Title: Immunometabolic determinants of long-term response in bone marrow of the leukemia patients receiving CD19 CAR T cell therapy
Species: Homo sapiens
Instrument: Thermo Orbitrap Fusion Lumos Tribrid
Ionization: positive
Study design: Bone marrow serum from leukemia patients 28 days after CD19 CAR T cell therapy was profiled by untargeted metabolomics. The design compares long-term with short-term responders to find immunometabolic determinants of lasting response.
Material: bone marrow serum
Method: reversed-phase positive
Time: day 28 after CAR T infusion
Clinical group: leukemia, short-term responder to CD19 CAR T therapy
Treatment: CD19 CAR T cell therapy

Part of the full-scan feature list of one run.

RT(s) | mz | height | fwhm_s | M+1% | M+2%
448 | 796.3715 | 2.3e6 | 5 | - | -
448 | 993.8354 | 2.0e6 | 3 | - | -
448 | 936.7869 | 1.5e6 | 6 | - | -
449 | 1134.3838 | 2.8e6 | 3 | - | -
450 | 993.9594 | 2.1e6 | 6 | - | -
451 | 125.9862 | 1.1e6 | 21 | - | -
451 | 830.1981 | 4.5e6 | 3 | - | -
451 | 948.6530 | 3.5e6 | 2 | - | -
451 | 805.0600 | 2.6e6 | 3 | - | -
451 | 804.9343 | 2.4e6 | 2 | - | -
451 | 804.8087 | 2.2e6 | 3 | 62 | -
451 | 919.9244 | 2.0e6 | 5 | - | -
451 | 920.0681 | 1.8e6 | 2 | - | -
451 | 920.2119 | 1.6e6 | 2 | - | -
452 | 664.0595 | 5.0e6 | 3 | - | -
452 | 830.3234 | 4.6e6 | 3 | - | -
452 | 738.0659 | 4.3e6 | 3 | - | -
452 | 737.3978 | 4.1e6 | 4 | - | -
452 | 919.6385 | 3.6e6 | 3 | - | -
452 | 947.7949 | 3.6e6 | 4 | 40 | -
452 | 1105.9250 | 3.3e6 | 3 | - | -
452 | 919.7801 | 3.0e6 | 3 | - | -
452 | 947.6510 | 2.2e6 | 3 | - | -
452 | 1106.0903 | 2.0e6 | 5 | - | -
452 | 737.2862 | 1.8e6 | 3 | - | -
452 | 603.7819 | 1.4e6 | 3 | - | -
452 | 663.8590 | 4.4e6 | 3 | - | -
452 | 178.2898 | 4.1e6 | 6 | - | -
452 | 664.1595 | 3.3e6 | 4 | - | -
452 | 663.7587 | 2.4e6 | 3 | 81 | -
452 | 804.6825 | 2.0e6 | 3 | 100 | -
452 | 1183.6855 | 1.0e6 | 3 | - | -
453 | 1178.0623 | 4.1e6 | 3 | - | -
453 | 1346.3552 | 3.7e6 | 2 | 70 | -
453 | 1096.4097 | 2.5e6 | 2 | - | -
453 | 1096.5381 | 1.9e6 | 3 | - | -
453 | 1096.7855 | 1.9e6 | 2 | - | -
453 | 943.2547 | 1.8e6 | 2 | - | -
453 | 715.7206 | 1.4e6 | 3 | - | -
453 | 603.6000 | 1.2e6 | 3 | - | -
454 | 943.0528 | 2.5e6 | 4 | - | -
454 | 942.8525 | 2.1e6 | 3 | - | -
454 | 576.3955 | 6.6e5 | 2 | - | -
454 | 1388.8014 | 4.1e6 | 3 | - | -
454 | 972.1626 | 4.0e6 | 2 | - | -
454 | 1079.7356 | 3.7e6 | 2 | 309 | -
454 | 1214.4492 | 3.6e6 | 3 | - | -
454 | 1080.6263 | 3.5e6 | 2 | - | -
454 | 1387.9424 | 2.3e6 | 2 | - | -
454 | 972.0644 | 1.6e6 | 3 | - | -
455 | 178.2868 | 3.6e6 | 5 | - | -
455 | 1388.9441 | 3.3e6 | 3 | - | -
455 | 1221.3214 | 1.9e6 | 2 | - | -
455 | 1387.8001 | 1.1e6 | 4 | - | -
455 | 137.9873 | 8.3e5 | 16 | - | -
455 | 1058.7581 | 8.2e5 | 5 | - | -
455 | 154.9902 | 6.8e5 | 16 | - | -
455 | 464.1916 | 4.2e6 | 2 | - | -
455 | 158.0028 | 1.6e6 | 21 | - | -
455 | 992.3371 | 9.7e5 | 7 | - | -
456 | 195.1227 | 1.5e6 | 22 | - | -
456 | 756.4965 | 9.3e5 | 4 | - | -
456 | 992.7145 | 8.4e5 | 4 | - | -
456 | 130.0079 | 6.8e5 | 9 | - | -
456 | 195.1380 | 6.5e5 | 14 | - | -
457 | 123.0804 | 1.0e6 | 19 | - | -
460 | 224.0632 | 3.1e6 | 2 | - | -
460 | 1039.9111 | 6.7e5 | 5 | - | -
461 | 756.3522 | 9.7e5 | 8 | - | -
461 | 100.5099 | 7.4e5 | 6 | - | -
461 | 458.3326 | 7.1e5 | 4 | - | -
461 | 111.0202 | 1.6e6 | 20 | - | -
461 | 128.9507 | 1.2e6 | 21 | - | -
461 | 145.0352 | 1.0e6 | 20 | - | -
461 | 126.1364 | 8.7e5 | 19 | - | -
462 | 968.0106 | 2.1e6 | 2 | - | -
462 | 967.7586 | 1.9e6 | 2 | 85 | -
462 | 968.1356 | 1.5e6 | 3 | - | -
462 | 1105.7232 | 1.2e6 | 2 | - | -
462 | 278.1387 | 6.7e5 | 3 | - | -
462 | 167.0128 | 6.0e5 | 15 | - | -
462 | 967.8851 | 3.0e6 | 3 | - | -
462 | 502.3588 | 1.1e6 | 5 | - | -
462 | 311.1652 | 8.7e5 | 19 | - | -
462 | 143.0395 | 7.5e5 | 11 | - | -
462 | 253.1619 | 6.8e5 | 11 | - | -
462 | 112.0179 | 5.9e5 | 9 | - | -
464 | 123.0403 | 6.0e5 | 8 | - | -
466 | 546.3851 | 1.1e6 | 7 | - | -
466 | 333.1447 | 9.9e5 | 2 | - | -
466 | 115.9640 | 6.0e5 | 13 | - | -
466 | 178.2889 | 4.1e6 | 3 | - | -
466 | 1115.8080 | 3.7e6 | 3 | - | -
466 | 1486.7385 | 2.4e6 | 2 | - | -
466 | 1486.4033 | 2.1e6 | 2 | 114 | -
466 | 269.1568 | 1.3e6 | 20 | - | -
467 | 1273.9185 | 3.2e6 | 2 | - | -
467 | 1114.8059 | 2.6e6 | 2 | - | -
467 | 1273.7753 | 1.0e6 | 5 | - | -
468 | 318.1913 | 1.2e6 | 6 | - | -
468 | 590.4112 | 1.1e6 | 5 | - | -
468 | 1486.2386 | 1.0e6 | 2 | 247 | -
468 | 169.9773 | 1.1e6 | 20 | - | -
469 | 255.1775 | 9.9e5 | 16 | - | -
469 | 139.9878 | 9.6e5 | 20 | - | -
469 | 246.2428 | 5.1e6 | 2 | - | -
470 | 981.7230 | 3.8e6 | 2 | - | -
471 | 1104.4370 | 4.7e6 | 4 | - | -
472 | 1267.6402 | 3.3e6 | 4 | - | -
472 | 1104.3136 | 4.0e6 | 3 | - | -
472 | 1267.5018 | 3.1e6 | 2 | - | -
473 | 1122.4415 | 4.9e6 | 4 | - | -
474 | 1469.0774 | 4.9e6 | 4 | 135 | -
474 | 882.0502 | 4.7e6 | 3 | - | -
474 | 1122.6949 | 4.5e6 | 3 | - | -
474 | 1469.4108 | 4.1e6 | 2 | - | -
474 | 881.7497 | 4.1e6 | 3 | - | -
474 | 1085.6765 | 3.9e6 | 2 | - | -
474 | 1107.1861 | 3.2e6 | 3 | - | -
474 | 1107.3122 | 4.1e6 | 3 | - | -
474 | 965.2710 | 3.7e6 | 3 | - | -
474 | 1107.0603 | 3.7e6 | 3 | - | -
474 | 1073.5499 | 3.1e6 | 2 | - | -
474 | 984.2773 | 3.1e6 | 3 | - | -
477 | 139.9821 | 1.2e6 | 8 | - | -
477 | 1237.3579 | 1.8e6 | 3 | - | -
477 | 478.1975 | 1.7e6 | 2 | - | -
477 | 113.9636 | 1.4e6 | 8 | - | -
478 | 1083.0629 | 3.6e6 | 3 | - | -
478 | 1237.7823 | 2.3e6 | 4 | - | -
478 | 1082.6876 | 1.9e6 | 3 | 156 | -
478 | 190.9931 | 1.6e6 | 8 | - | -
478 | 1082.9375 | 3.8e6 | 3 | - | -
478 | 1082.8116 | 3.2e6 | 3 | - | -
478 | 1237.6415 | 2.3e6 | 4 | - | -
478 | 1067.0544 | 1.4e6 | 2 | - | -
478 | 1083.4405 | 1.3e6 | 3 | - | -
478 | 128.9507 | 9.7e5 | 5 | - | -
479 | 1237.4978 | 2.8e6 | 2 | - | -
479 | 186.9563 | 1.6e6 | 7 | - | -
479 | 257.1932 | 1.5e6 | 7 | - | -
479 | 235.1807 | 1.4e6 | 8 | - | -
479 | 255.1776 | 1.8e6 | 8 | - | -
479 | 169.9773 | 1.1e6 | 6 | - | -
479 | 158.0028 | 1.0e6 | 6 | - | -
479 | 271.1725 | 9.6e5 | 7 | - | -
479 | 560.4007 | 8.2e5 | 3 | - | -
481 | 195.1227 | 1.3e6 | 7 | - | -
481 | 299.1393 | 2.0e6 | 3 | - | -
481 | 604.4272 | 9.3e5 | 2 | - | -
481 | 126.1364 | 7.9e5 | 6 | - | -
481 | 137.9874 | 7.7e5 | 5 | - | -
482 | 111.0202 | 1.6e6 | 7 | - | -
482 | 139.9878 | 1.2e6 | 7 | - | -
484 | 966.2756 | 5.0e6 | 5 | 184 | -
484 | 959.2167 | 4.9e6 | 2 | 94 | -
484 | 1438.7391 | 4.8e6 | 2 | - | -
484 | 959.3847 | 3.9e6 | 5 | - | -
484 | 1162.3987 | 3.8e6 | 7 | - | -
484 | 1243.7113 | 3.7e6 | 6 | - | -
484 | 1087.6253 | 3.5e6 | 5 | 91 | -
484 | 1097.3119 | 3.4e6 | 4 | - | -
484 | 1087.8108 | 3.2e6 | 5 | - | -
484 | 1160.6646 | 3.2e6 | 3 | - | -
484 | 1232.8474 | 3.1e6 | 6 | 182 | -
484 | 1075.5532 | 3.0e6 | 3 | - | -
484 | 1097.3748 | 2.7e6 | 2 | - | -
484 | 915.5239 | 2.6e6 | 5 | - | -
484 | 1170.3988 | 2.6e6 | 6 | - | -
485 | 1338.1502 | 5.1e6 | 5 | - | -
485 | 1327.7552 | 5.0e6 | 2 | - | -
485 | 1245.2783 | 4.0e6 | 4 | - | -
485 | 1079.5573 | 3.8e6 | 4 | - | -
485 | 1023.7042 | 3.8e6 | 5 | - | -
485 | 1022.4675 | 3.7e6 | 5 | - | -
485 | 1156.8611 | 3.6e6 | 5 | - | -
485 | 959.2729 | 3.5e6 | 3 | - | -
485 | 1241.7748 | 2.3e6 | 5 | - | -
485 | 1236.1399 | 2.1e6 | 4 | - | -
485 | 1022.9956 | 4.9e6 | 3 | - | -
485 | 1015.9964 | 4.8e6 | 3 | - | -
485 | 915.6823 | 4.8e6 | 3 | - | -
485 | 1328.2203 | 4.8e6 | 3 | - | -
485 | 915.7355 | 4.7e6 | 5 | - | -
485 | 1089.8732 | 4.1e6 | 7 | - | -
485 | 1438.6558 | 4.1e6 | 3 | - | -
485 | 1079.6192 | 3.7e6 | 2 | 88 | -
485 | 1241.9209 | 3.7e6 | 3 | - | -
485 | 1337.5317 | 3.4e6 | 3 | - | -
485 | 1449.6626 | 3.2e6 | 10 | - | -
485 | 1019.0540 | 2.7e6 | 5 | - | -
485 | 1084.3130 | 2.0e6 | 5 | - | -
486 | 1438.4891 | 4.8e6 | 5 | - | -
486 | 1327.9140 | 4.5e6 | 3 | - | -
486 | 1438.8242 | 4.5e6 | 4 | - | -
486 | 1023.7624 | 4.5e6 | 3 | - | -
486 | 1087.6867 | 4.4e6 | 5 | - | -
486 | 1328.2994 | 4.1e6 | 3 | - | -
486 | 1023.6459 | 3.8e6 | 6 | - | -
486 | 1150.7248 | 3.2e6 | 4 | - | -
486 | 1086.0627 | 2.5e6 | 5 | - | -
486 | 1081.8103 | 2.5e6 | 5 | - | -
486 | 1244.0684 | 2.5e6 | 5 | - | -
486 | 1014.8747 | 2.4e6 | 3 | - | -
486 | 1242.8564 | 4.6e6 | 5 | - | -
486 | 1162.5301 | 1.8e6 | 5 | - | -
487 | 915.8425 | 4.1e6 | 5 | - | -
487 | 1448.9905 | 3.9e6 | 6 | - | -
487 | 1158.5924 | 1.7e6 | 3 | - | -
487 | 1327.9901 | 3.6e6 | 5 | - | -
487 | 190.9931 | 1.3e6 | 37 | - | -
488 | 1161.0605 | 2.5e6 | 2 | - | -
488 | 195.1379 | 1.2e6 | 5 | - | -
489 | 1160.3969 | 1.7e6 | 5 | - | -
490 | 915.6319 | 1.8e6 | 3 | - | -
490 | 139.0753 | 3.8e6 | 5 | - | -
490 | 1327.9132 | 1.6e6 | 3 | - | -
491 | 186.9563 | 1.5e6 | 62 | - | -
491 | 334.1862 | 1.1e6 | 5 | - | -
492 | 244.1908 | 3.8e6 | 3 | - | -
492 | 158.0028 | 7.0e5 | 24 | - | -
492 | 271.1724 | 6.1e5 | 10 | - | -
493 | 128.9507 | 1.0e6 | 53 | - | -
493 | 1438.9028 | 7.2e5 | 3 | - | -
494 | 1245.0633 | 1.2e6 | 5 | - | -
494 | 1151.3258 | 1.2e6 | 7 | - | -
494 | 1022.9972 | 8.6e5 | 6 | - | -
494 | 1448.9913 | 8.2e5 | 7 | - | -
495 | 235.1807 | 1.2e6 | 112 | - | -
496 | 214.2529 | 1.3e6 | 2 | - | -
496 | 1175.9307 | 9.7e5 | 3 | - | -
496 | 125.9862 | 9.0e5 | 70 | - | -
496 | 137.9874 | 7.7e5 | 53 | - | -
496 | 102.0338 | 7.5e5 | 68 | - | -
496 | 618.4420 | 7.4e5 | 2 | - | -
496 | 167.0128 | 7.0e5 | 64 | - | -
497 | 662.4685 | 7.9e5 | 4 | - | -
497 | 706.4948 | 7.0e5 | 5 | - | -
497 | 214.1801 | 1.6e6 | 5 | - | -
497 | 1449.1579 | 1.2e6 | 8 | - | -
497 | 145.0352 | 9.7e5 | 39 | - | -
497 | 297.1860 | 6.5e5 | 33 | - | -
497 | 195.1380 | 5.8e5 | 4 | - | -
498 | 1139.2146 | 1.3e6 | 3 | - | -
498 | 1139.3393 | 1.0e6 | 2 | - | -
498 | 750.5209 | 8.6e5 | 4 | - | -
498 | 199.1693 | 6.0e5 | 37 | - | -
498 | 123.0403 | 5.8e5 | 63 | - | -
498 | 284.9612 | 1.6e6 | 2 | - | -
498 | 286.9583 | 1.5e6 | 2 | - | -
498 | 1142.2158 | 1.4e6 | 5 | - | -
498 | 1142.0899 | 1.1e6 | 6 | - | -
498 | 327.1415 | 7.1e5 | 3 | - | -
499 | 1233.3511 | 1.4e6 | 5 | - | -
499 | 1142.4650 | 1.2e6 | 6 | - | -
499 | 1337.6838 | 5.9e5 | 4 | - | -
499 | 432.3109 | 4.6e6 | 2 | - | -
499 | 342.2638 | 4.2e6 | 3 | - | -
499 | 450.3209 | 3.1e6 | 2 | - | -
499 | 1338.0688 | 1.3e6 | 4 | - | -
499 | 1305.3901 | 1.0e6 | 2 | - | -
500 | 583.2552 | 1.9e6 | 3 | - | -
501 | 1159.3264 | 1.3e6 | 2 | - | -
502 | 1337.8444 | 1.1e6 | 2 | - | -
502 | 1015.8171 | 6.9e5 | 5 | - | -
502 | 181.0860 | 3.3e6 | 3 | - | -
502 | 223.0967 | 2.1e6 | 2 | - | -
502 | 1087.4980 | 1.2e6 | 4 | - | -
502 | 966.6656 | 7.2e5 | 2 | - | -
502 | 1086.8734 | 6.5e5 | 4 | - | -
503 | 290.2693 | 3.4e6 | 3 | - | -
504 | 342.2638 | 2.2e6 | 2 | - | -
504 | 302.1965 | 1.0e6 | 4 | - | -
504 | 1015.6990 | 7.1e5 | 6 | - | -
504 | 1087.1823 | 1.6e6 | 7 | - | -
504 | 665.2453 | 9.9e5 | 3 | - | -
505 | 1087.1225 | 1.2e6 | 6 | - | -
506 | 261.1098 | 1.1e6 | 2 | - | -
506 | 239.1827 | 1.0e6 | 40 | - | -
506 | 281.0896 | 2.4e6 | 2 | - | -
507 | 1159.7928 | 9.5e5 | 4 | - | -
508 | 1162.2608 | 7.5e5 | 6 | - | -
509 | 214.2529 | 1.3e6 | 2 | - | -
509 | 501.3507 | 6.4e5 | 3 | - | -
510 | 601.2658 | 1.5e6 | 2 | - | -
511 | 368.2795 | 5.2e6 | 2 | - | -
511 | 544.3375 | 1.3e6 | 54 | - | -
511 | 764.5357 | 6.5e5 | 6 | - | -
511 | 605.2373 | 1.1e6 | 3 | - | -
511 | 126.1364 | 1.1e6 | 108 | - | -
511 | 479.3373 | 6.5e5 | 4 | - | -
512 | 178.2894 | 1.2e6 | 4 | - | -
512 | 1242.4924 | 9.1e5 | 4 | - | -
514 | 344.2795 | 4.6e6 | 2 | - | -
514 | 498.3458 | 1.3e6 | 57 | - | -
514 | 518.3217 | 1.3e6 | 49 | - | -
514 | 295.1703 | 1.0e6 | 36 | - | -
515 | 1159.6588 | 7.4e5 | 6 | - | -
516 | 278.1386 | 9.1e5 | 5 | - | -
516 | 1159.7286 | 5.8e5 | 7 | - | -
517 | 414.3005 | 2.0e6 | 6 | 27 | -
519 | 193.1587 | 6.9e5 | 4 | - | -
519 | 451.2305 | 6.7e5 | 2 | - | -
520 | 250.1778 | 2.9e6 | 5 | - | -
520 | 211.1693 | 9.0e5 | 5 | - | -
520 | 530.3712 | 6.8e5 | 6 | - | -
520 | 596.4109 | 6.3e5 | 6 | - | -
520 | 279.0934 | 1.4e6 | 2 | - | -
520 | 478.1972 | 1.1e6 | 2 | - | -
521 | 357.2789 | 1.5e6 | 3 | - | -
521 | 269.2112 | 8.5e5 | 7 | - | -
521 | 486.3452 | 6.0e5 | 5 | - | -
521 | 387.2530 | 1.6e6 | 2 | - | -
521 | 508.3583 | 6.0e5 | 5 | - | -
523 | 394.2951 | 1.3e6 | 3 | - | -
523 | 486.3637 | 6.5e5 | 9 | - | -
524 | 589.3019 | 2.8e6 | 3 | 37 | -
524 | 613.2992 | 2.3e6 | 2 | - | -
524 | 180.1020 | 1.3e6 | 2 | - | -
524 | 647.2351 | 8.0e5 | 5 | - | -
524 | 648.2372 | 7.7e5 | 4 | - | -
524 | 442.3374 | 7.1e5 | 6 | - | -
524 | 223.0639 | 3.0e6 | 3 | - | -
524 | 302.3055 | 1.4e6 | 2 | - | -
524 | 665.2452 | 1.4e6 | 4 | 42 | -
525 | 257.1932 | 3.0e6 | 46 | - | -
525 | 255.1592 | 2.5e6 | 2 | - | -
525 | 357.2788 | 2.0e6 | 3 | - | -
525 | 355.2633 | 1.6e6 | 3 | - | -
525 | 373.2738 | 8.3e5 | 2 | - | -
525 | 195.1380 | 6.9e5 | 5 | - | -
526 | 478.1973 | 9.3e5 | 2 | - | -
527 | 649.2503 | 3.0e6 | 3 | 35 | -
528 | 231.1130 | 1.7e6 | 2 | - | -
528 | 625.4323 | 5.9e5 | 6 | - | -
530 | 603.4190 | 7.0e5 | 4 | 57 | -
530 | 357.2788 | 1.9e6 | 2 | - | -
530 | 681.2399 | 1.5e6 | 3 | 42 | -
531 | 432.3109 | 2.9e6 | 3 | - | -
531 | 450.3215 | 2.3e6 | 2 | - | -
531 | 396.3108 | 9.3e5 | 2 | - | -
531 | 445.1775 | 2.0e6 | 3 | 23 | -
531 | 172.1697 | 1.6e6 | 3 | - | -
531 | 467.1592 | 8.8e5 | 2 | - | -
531 | 617.2603 | 6.5e5 | 2 | - | -
531 | 462.3321 | 6.4e5 | 2 | - | -
531 | 537.3795 | 5.7e5 | 6 | 49 | -
532 | 480.2127 | 2.4e6 | 2 | - | -
534 | 282.2792 | 2.4e6 | 2 | - | -
534 | 538.3503 | 8.0e5 | 3 | - | -
534 | 231.1130 | 9.9e5 | 2 | - | -
534 | 124.0869 | 9.0e5 | 30 | - | -
535 | 352.2246 | 6.9e5 | 2 | - | -
535 | 632.4581 | 6.1e5 | 7 | 42 | -
536 | 149.0233 | 2.2e6 | 3 | - | -
536 | 226.1229 | 1.9e6 | 3 | 20 | -
536 | 177.0547 | 1.1e6 | 3 | - | -
537 | 588.4319 | 8.6e5 | 7 | 38 | -
537 | 414.3006 | 8.4e5 | 2 | - | -
538 | 372.3107 | 3.5e6 | 2 | - | -
538 | 544.4055 | 9.9e5 | 8 | 27 | -
538 | 258.2791 | 9.9e5 | 2 | - | -
538 | 209.1536 | 4.1e6 | 5 | 15 | -
538 | 605.3335 | 1.3e6 | 3 | - | -
539 | 344.3158 | 2.8e6 | 2 | - | -
539 | 500.3792 | 1.1e6 | 7 | 30 | -
540 | 547.2186 | 1.5e6 | 6 | 39 | -
540 | 566.4004 | 6.6e5 | 4 | - | -
541 | 179.1068 | 9.1e5 | 8 | - | -
542 | 456.3531 | 1.2e6 | 6 | 21 | -
542 | 269.1383 | 6.7e5 | 6 | - | -
542 | 412.3271 | 6.8e5 | 5 | - | -
543 | 460.2036 | 2.7e6 | 3 | 32 | -
543 | 531.2199 | 2.6e6 | 2 | 25 | -
543 | 287.2007 | 1.8e6 | 2 | - | -
543 | 255.1955 | 1.2e6 | 3 | - | -
543 | 237.1851 | 1.1e6 | 4 | - | -
543 | 191.1067 | 6.9e5 | 3 | - | -
543 | 606.1843 | 6.4e5 | 2 | - | -
543 | 398.3264 | 3.3e6 | 3 | 23 | -
543 | 311.1855 | 2.7e6 | 3 | - | -
543 | 178.2899 | 8.4e5 | 5 | - | -
543 | 415.2116 | 7.4e5 | 2 | - | -
543 | 271.2422 | 7.3e5 | 2 | - | -
544 | 331.0022 | 2.2e6 | 3 | - | -
544 | 171.1380 | 1.3e6 | 4 | - | -
544 | 251.0002 | 1.1e6 | 3 | - | -
544 | 252.9972 | 7.4e5 | 3 | - | -
544 | 480.3447 | 3.2e6 | 20 | 30 | -
544 | 123.0804 | 2.2e6 | 59 | - | -
544 | 343.2093 | 1.1e6 | 2 | - | -
544 | 338.2538 | 6.6e5 | 2 | - | -
545 | 172.1696 | 2.1e6 | 3 | - | -
545 | 367.1727 | 6.5e5 | 32 | - | -
546 | 362.2174 | 1.8e6 | 10 | 19 | -
546 | 382.2800 | 1.4e6 | 2 | - | -
546 | 529.2078 | 9.7e5 | 6 | 36 | -
546 | 441.2097 | 5.9e5 | 9 | - | -
546 | 378.2403 | 2.2e6 | 3 | 28 | -
546 | 480.2126 | 1.2e6 | 3 | - | -
